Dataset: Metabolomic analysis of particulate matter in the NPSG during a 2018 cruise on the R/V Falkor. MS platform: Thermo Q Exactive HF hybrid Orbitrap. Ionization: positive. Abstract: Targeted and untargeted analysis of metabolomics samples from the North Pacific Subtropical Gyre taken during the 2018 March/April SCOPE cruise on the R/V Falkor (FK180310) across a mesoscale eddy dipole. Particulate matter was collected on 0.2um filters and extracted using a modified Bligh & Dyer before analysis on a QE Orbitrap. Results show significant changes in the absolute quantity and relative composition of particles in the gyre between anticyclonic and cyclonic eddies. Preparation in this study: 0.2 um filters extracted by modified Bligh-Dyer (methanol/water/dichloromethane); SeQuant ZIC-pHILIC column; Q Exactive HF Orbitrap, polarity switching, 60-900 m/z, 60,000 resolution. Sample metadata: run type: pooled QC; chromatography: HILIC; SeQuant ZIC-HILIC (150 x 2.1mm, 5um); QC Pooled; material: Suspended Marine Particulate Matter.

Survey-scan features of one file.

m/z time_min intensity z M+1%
61.029 0.06 1.3e6 - -
71.050 0.06 8.7e5 1 4
124.042 0.09 4.7e6 - -
86.061 0.11 1.2e6 - -
99.056 0.11 9.0e5 - -
84.045 0.11 7.2e5 - -
81.045 0.11 4.2e5 - -
74.097 0.13 1.6e8 1 4
72.081 0.13 4.9e7 - -
87.092 0.13 2.3e7 1 5
102.128 0.13 1.5e7 1 6
113.108 0.13 1.3e7 1 6
131.118 0.13 1.2e7 - -
111.092 0.13 9.8e6 - -
716.831 0.13 5.9e6 1 10
88.076 0.13 5.7e6 1 5
570.848 0.13 5.5e6 - -
100.113 0.13 5.2e6 - -
800.813 0.13 4.2e6 - -
654.830 0.13 4.0e6 - -
132.102 0.13 4.0e6 1 8
157.134 0.13 4.0e6 - -
114.092 0.13 4.0e6 1 6
98.097 0.13 3.4e6 - -
508.848 0.13 3.3e6 - -
70.066 0.13 3.0e6 - -
738.813 0.13 2.6e6 - -
592.829 0.13 2.5e6 - -
676.812 0.13 2.4e6 - -
167.154 0.13 2.1e6 - -
530.832 0.13 2.0e6 - -
116.107 0.13 2.0e6 - -
614.812 0.13 2.0e6 - -
96.081 0.13 1.9e6 - -
674.839 0.13 1.9e6 - -
727.822 0.13 1.7e6 - -
97.077 0.13 1.7e6 - -
636.795 0.13 1.7e6 - -
601.848 0.13 1.7e6 - -
822.795 0.13 1.6e6 - -
698.795 0.13 1.5e6 - -
685.831 0.13 1.5e6 - -
171.186 0.13 1.4e6 - -
130.087 0.13 1.0e6 - -
173.129 0.13 9.8e5 - -
158.118 0.13 8.2e5 - -
128.144 0.13 8.0e5 - -
665.821 0.13 7.0e5 - -
201.233 0.13 6.2e5 - -
143.118 0.13 5.8e5 - -
86.084 0.13 5.2e5 - -
128.954 0.14 2.4e8 1 1
234.918 0.14 6.1e7 1 2
274.910 0.14 4.8e7 - -
168.946 0.14 2.8e7 - -
340.882 0.14 2.7e7 - -
62.983 0.14 2.3e7 - -
380.875 0.14 1.5e7 - -
318.900 0.14 1.4e7 - -
446.847 0.14 1.1e7 - -
296.918 0.14 9.4e6 - -
402.883 0.14 9.3e6 - -
424.865 0.14 6.9e6 - -
526.884 0.14 6.9e6 - -
380.901 0.14 6.7e6 - -
486.865 0.14 6.6e6 - -
632.848 0.14 6.3e6 - -
548.866 0.14 6.3e6 - -
464.883 0.14 6.0e6 - -
486.839 0.14 5.0e6 - -
552.811 0.14 4.7e6 - -
64.017 0.14 3.1e6 - -
610.866 0.14 3.1e6 - -
208.939 0.14 3.1e6 - -
694.849 0.14 2.9e6 - -
212.936 0.14 2.6e6 - -
252.929 0.14 2.2e6 - -
358.919 0.14 2.0e6 - -
314.903 0.14 1.8e6 - -
89.108 0.14 1.4e6 - -
442.901 0.14 1.0e6 - -
464.845 0.14 7.9e5 1 14
117.103 0.14 5.8e5 - -
169.980 0.14 4.8e5 - -
268.894 0.14 4.5e5 - -
332.869 0.14 4.3e5 - -
296.046 0.16 8.7e6 - -
80.050 0.16 2.0e6 1 6
292.909 0.16 1.8e6 1 14
226.937 0.16 1.4e6 1 12
358.881 0.16 1.3e6 1 16
269.035 0.16 1.0e6 - -
341.104 0.16 9.1e5 - -
364.233 0.16 6.6e5 - -
306.191 0.16 6.0e5 - -
309.041 0.16 5.1e5 - -
350.218 0.16 5.0e5 - -
276.181 0.16 5.0e5 - -
352.233 0.16 5.0e5 - -
334.223 0.16 4.8e5 - -
320.207 0.16 4.8e5 - -
290.196 0.16 4.7e5 - -
408.260 0.16 4.6e5 1 16
252.917 0.16 4.2e5 - -
186.944 0.20 2.3e6 1 13
120.973 0.20 1.0e6 - -
94.066 0.20 4.3e5 - -
202.922 0.22 4.5e5 - -
362.218 0.25 4.7e5 - -
87.092 0.88 3.2e6 - -
101.071 0.88 7.1e5 - -
73.077 0.88 6.2e5 - -
272.970 1.11 5.1e5 - -
348.202 1.54 7.7e5 1 17
304.176 1.55 8.0e5 1 18
214.090 1.61 8.1e5 1 14
118.066 1.64 5.9e5 - -
113.060 1.66 8.1e5 1 7
196.170 1.74 5.3e5 - -
198.186 1.75 5.5e5 1 13
432.281 1.77 4.4e5 1 19
172.133 1.77 4.2e5 - -
184.170 1.78 5.2e5 1 14
388.255 1.80 7.7e5 1 17
226.180 1.81 7.0e5 1 12
244.191 1.81 4.9e5 1 16
344.228 1.84 1.3e6 1 14
300.202 1.88 1.2e6 1 15
283.175 1.88 6.3e5 - -
109.102 1.89 4.7e5 - -
100.076 1.94 1.2e6 - -
188.958 1.94 8.0e5 - -
239.149 1.95 1.6e6 1 12
190.958 1.95 6.8e5 - -
256.176 1.95 6.4e5 - -
195.123 2.03 3.0e6 1 8
212.150 2.03 4.4e5 - -
138.092 2.04 6.8e6 1 9
183.102 2.04 5.4e5 1 10
202.180 2.06 6.5e5 1 12
239.139 2.06 4.2e5 - -
124.087 2.07 7.3e5 - -
152.071 2.12 2.2e6 1 9
124.076 2.12 5.1e5 - -
151.097 2.14 1.3e6 1 8
168.123 2.15 5.6e5 - -
122.007 2.24 1.2e6 1 13
182.118 2.26 8.1e5 1 10
124.041 2.26 7.4e5 - -
123.056 2.46 5.3e5 - -
233.915 2.99 7.1e5 - -
235.913 2.99 6.0e5 - -
144.982 3.01 4.3e6 1 4
355.935 3.01 5.7e5 - -
121.040 3.07 9.7e5 1 7
139.050 3.07 6.7e5 - -
153.074 3.14 2.3e6 1 9
171.085 3.16 3.1e6 1 9
124.040 3.17 8.0e5 1 8
139.076 3.17 5.2e5 - -
150.113 3.25 8.7e5 1 6
268.104 3.51 1.5e6 1 13
273.089 3.51 1.0e6 - -
92.037 3.62 7.2e5 - -
138.056 3.82 3.6e7 1 5
136.062 3.82 4.7e6 1 5
137.059 3.82 5.5e5 - -
139.053 3.82 4.8e5 - -
388.037 3.83 5.4e5 - -
123.100 3.92 5.6e5 - -
87.092 4.00 9.2e5 - -
274.911 4.00 6.9e5 - -
121.102 4.00 4.8e5 - -
181.102 4.06 4.0e5 - -
235.913 4.12 4.3e5 - -
83.061 4.27 3.1e6 - -
166.086 4.29 4.0e5 - -
139.058 4.31 2.2e6 1 3
154.053 4.38 6.5e5 - -
137.046 4.78 1.2e6 - -
112.051 4.80 9.3e5 - -
144.102 5.02 4.2e6 1 7
132.102 5.08 7.6e6 1 6
206.139 5.08 4.4e5 - -
151.144 5.19 7.6e6 1 6
401.125 5.19 4.1e6 1 10
76.076 5.20 1.0e8 1 4
157.097 5.23 1.1e6 1 9
162.113 5.25 8.1e5 1 8
326.056 5.25 6.0e5 - -
130.159 5.26 1.0e6 1 9
127.073 5.36 1.6e6 - -
112.051 5.39 1.4e6 - -
117.049 5.40 7.4e6 1 2
139.030 5.42 5.5e5 - -
90.092 5.45 1.9e6 1 6
180.008 5.51 1.0e6 - -
123.081 5.52 2.1e6 - -
179.005 5.52 2.0e6 - -
181.012 5.54 5.0e7 1 3
